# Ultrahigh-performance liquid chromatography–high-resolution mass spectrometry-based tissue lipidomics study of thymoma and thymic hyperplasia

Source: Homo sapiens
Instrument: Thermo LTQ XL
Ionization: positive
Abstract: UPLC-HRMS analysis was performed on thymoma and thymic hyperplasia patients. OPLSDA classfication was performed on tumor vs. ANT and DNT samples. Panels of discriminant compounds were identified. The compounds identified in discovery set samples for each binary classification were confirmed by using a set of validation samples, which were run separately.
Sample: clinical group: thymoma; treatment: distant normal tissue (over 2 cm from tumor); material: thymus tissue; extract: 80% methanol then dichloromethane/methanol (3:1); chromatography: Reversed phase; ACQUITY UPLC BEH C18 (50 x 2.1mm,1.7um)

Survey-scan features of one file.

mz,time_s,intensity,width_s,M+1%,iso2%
137.107,741,2.8e3,15,-,-
430.419,741,2.7e3,30,-,-
429.393,742,1.1e4,39,-,-
199.983,742,6.2e3,22,-,-
429.432,742,5.9e3,17,-,-
429.426,742,4.4e3,12,-,-
774.655,743,6.0e3,18,-,-
384.329,743,5.2e3,23,-,-
385.339,743,4.3e3,30,-,-
772.620,744,2.2e4,24,44,10
130.122,745,2.9e3,57,-,-
256.176,746,4.7e3,36,-,-
384.384,746,3.0e3,16,-,-
773.651,747,1.0e4,24,-,-
199.981,747,5.4e3,10,-,-
338.324,747,4.8e3,18,-,-
761.228,748,4.6e3,14,-,-
128.070,748,4.5e3,11,-,-
198.106,749,8.4e3,14,-,-
338.334,749,3.4e3,12,-,-
428.340,749,2.9e3,9,-,-
429.436,750,6.1e3,7,-,-
429.373,750,4.6e3,18,-,-
429.419,751,8.6e3,23,-,-
339.333,751,3.3e3,59,-,-
199.985,752,5.0e3,8,-,-
429.442,753,3.6e3,19,-,-
384.357,754,1.5e4,46,-,-
116.081,754,9.1e3,50,-,-
265.009,754,4.9e3,11,-,-
429.367,754,3.0e3,30,-,-
272.938,754,2.9e3,53,-,-
429.415,755,1.2e4,21,-,-
385.341,755,4.8e3,23,-,-
131.118,756,5.2e3,16,-,-
172.097,758,2.8e3,82,-,-
151.061,759,5.0e3,42,-,-
384.377,759,4.4e3,16,-,-
429.423,760,5.9e3,7,-,-
384.336,761,1.4e4,33,-,-
117.102,761,4.1e3,26,-,-
760.230,762,3.3e3,9,-,-
385.360,763,4.1e3,38,-,-
473.398,763,3.2e3,7,-,-
504.381,763,3.0e3,54,-,-
152.947,763,2.7e3,41,-,-
338.333,764,8.5e3,14,-,-
171.992,764,5.9e3,60,-,-
799.918,764,3.4e3,11,-,-
338.322,764,3.3e3,11,-,-
800.670,765,5.1e3,27,-,-
586.539,765,2.9e3,22,-,-
198.111,766,7.9e3,10,-,-
429.391,767,6.9e3,41,-,-
759.232,767,3.8e3,7,-,-
748.620,769,9.2e3,27,48,-
799.667,769,9.1e3,36,-,-
662.571,770,9.3e3,15,36,-
192.138,770,2.9e3,68,-,-
198.108,771,8.4e3,22,-,-
198.105,773,8.2e3,15,-,-
799.903,773,3.3e3,27,-,-
494.528,774,7.5e3,15,-,-
429.460,774,4.4e3,9,-,-
312.363,775,2.8e3,68,-,-
633.484,776,7.3e3,17,-,-
640.586,777,2.3e4,15,33,-
618.513,779,3.8e3,17,-,-
117.138,779,2.7e3,31,-,-
384.328,780,4.7e3,9,-,-
429.457,780,3.4e3,6,-,-
634.488,780,3.0e3,20,-,-
774.636,781,6.3e3,27,51,-
385.342,781,3.7e3,17,-,-
617.510,782,1.3e4,15,-,-
614.561,782,4.3e3,18,-,-
188.128,782,2.8e3,62,-,-
132.065,783,2.7e3,19,-,-
384.336,784,1.4e4,31,-,-
166.086,784,4.6e3,38,-,-
157.134,784,4.0e3,60,-,-
429.466,784,3.9e3,24,-,-
428.395,784,3.2e3,7,-,-
860.900,784,2.9e3,11,-,-
384.337,785,1.3e4,29,-,-
429.423,785,4.8e3,10,-,-
178.159,786,3.1e3,69,-,-
386.360,786,2.7e3,16,-,-
110.060,787,1.0e4,8,-,-
429.394,787,9.5e3,34,-,-
659.500,787,5.7e3,19,63,-
339.337,787,3.5e3,12,-,-
117.146,787,3.3e3,9,-,-
761.225,787,3.2e3,20,-,-
666.602,788,2.3e4,15,37,12
174.128,788,6.4e3,19,-,-
100.075,788,5.8e3,23,-,-
138.091,788,3.3e3,8,-,-
130.122,788,3.2e3,43,-,-
384.370,789,5.4e3,27,-,-
384.324,789,5.2e3,24,-,-
338.334,789,5.2e3,21,-,-
759.230,789,3.9e3,19,-,-
429.367,789,3.6e3,34,-,-
127.086,789,3.2e3,23,-,-
643.526,790,1.0e4,16,43,-
198.105,791,9.0e3,11,-,-
704.557,791,3.7e3,17,-,-
265.144,791,3.5e3,166,-,-
428.391,791,3.3e3,14,-,-
385.361,791,3.1e3,10,-,-
172.097,791,3.1e3,13,-,-
780.588,792,8.4e3,22,-,-
139.050,792,4.9e3,13,-,-
102.125,792,4.5e3,24,-,-
139.123,792,3.9e3,6,-,-
147.055,792,3.0e3,46,-,-
458.439,793,7.4e3,76,-,-
212.150,794,3.7e3,17,-,-
760.222,794,3.1e3,33,-,-
174.113,795,2.9e3,11,-,-
966.294,795,2.9e3,16,-,-
151.062,796,4.2e3,9,-,-
781.592,797,4.7e3,19,-,-
384.380,797,3.1e3,23,-,-
114.091,798,7.4e3,38,-,-
300.202,799,2.7e3,76,-,-
286.927,800,4.7e3,13,-,-
429.427,800,4.0e3,15,-,-
151.096,800,3.7e3,29,-,-
430.399,800,3.4e3,7,-,-
966.309,800,3.2e3,6,-,-
384.381,800,2.9e3,5,-,-
630.752,800,2.9e3,20,-,-
578.586,801,4.0e4,16,24,7
409.017,801,4.3e3,40,-,-
429.473,801,3.5e3,8,-,-
115.086,801,2.9e3,44,-,-
813.683,801,2.7e3,9,-,-
160.181,802,6.2e3,33,-,-
799.895,802,3.1e3,12,-,-
199.976,804,5.7e3,18,-,-
429.485,806,4.0e3,6,-,-
286.238,806,2.9e3,15,-,-
144.138,806,2.7e3,8,-,-
623.644,807,5.4e3,18,-,-
344.228,808,3.3e3,129,-,-
385.343,809,5.0e3,14,-,-
436.342,812,3.5e4,355,-,-
104.107,812,3.2e4,277,-,-
429.372,812,4.1e3,9,-,-
334.112,813,3.0e3,51,-,-
966.379,813,2.8e3,5,-,-
330.264,815,3.3e3,105,-,-
799.906,815,3.2e3,6,-,-
199.979,818,5.2e3,9,-,-
134.987,818,4.8e3,8,-,-
786.599,818,3.3e3,33,-,-
333.334,818,2.9e3,81,-,-
113.071,818,2.9e3,25,-,-
429.419,819,1.0e4,32,-,-
662.571,819,3.0e3,13,-,-
322.238,819,2.8e3,21,-,-
664.587,821,5.0e3,21,-,-
225.149,823,1.1e4,114,-,-
157.133,823,3.4e3,26,-,-
128.070,823,3.0e3,36,-,-
198.106,824,9.7e3,8,-,-
199.977,824,7.3e3,16,-,-
782.606,824,3.7e3,21,-,-
660.640,824,3.4e3,13,-,-
157.134,824,3.3e3,19,-,-
124.039,824,3.2e3,36,-,-
144.065,824,2.9e3,34,-,-
102.132,824,2.8e3,26,-,-
384.335,825,1.5e4,13,36,-
429.424,825,5.8e3,15,-,-
384.370,825,5.1e3,17,-,-
380.317,825,2.9e3,8,-,-
384.323,826,6.9e3,26,-,-
429.495,826,4.0e3,11,-,-
338.319,826,2.9e3,8,-,-
458.403,826,2.8e3,42,-,-
181.101,827,2.7e3,23,-,-
125.071,829,5.2e3,22,-,-
231.971,829,4.2e3,17,-,-
161.107,829,3.7e3,30,-,-
757.592,831,6.2e3,19,-,-
338.333,831,5.6e3,12,-,-
385.360,832,5.0e3,13,-,-
139.058,833,3.9e3,27,-,-
799.897,833,3.4e3,13,-,-
813.651,833,3.1e3,10,-,-
756.589,834,1.4e4,15,-,-
384.325,834,8.0e3,32,-,-
384.371,834,7.5e3,15,-,-
429.378,834,6.7e3,32,-,-
429.433,834,4.2e3,32,-,-
453.387,835,4.0e3,32,-,-
384.300,835,3.1e3,20,-,-
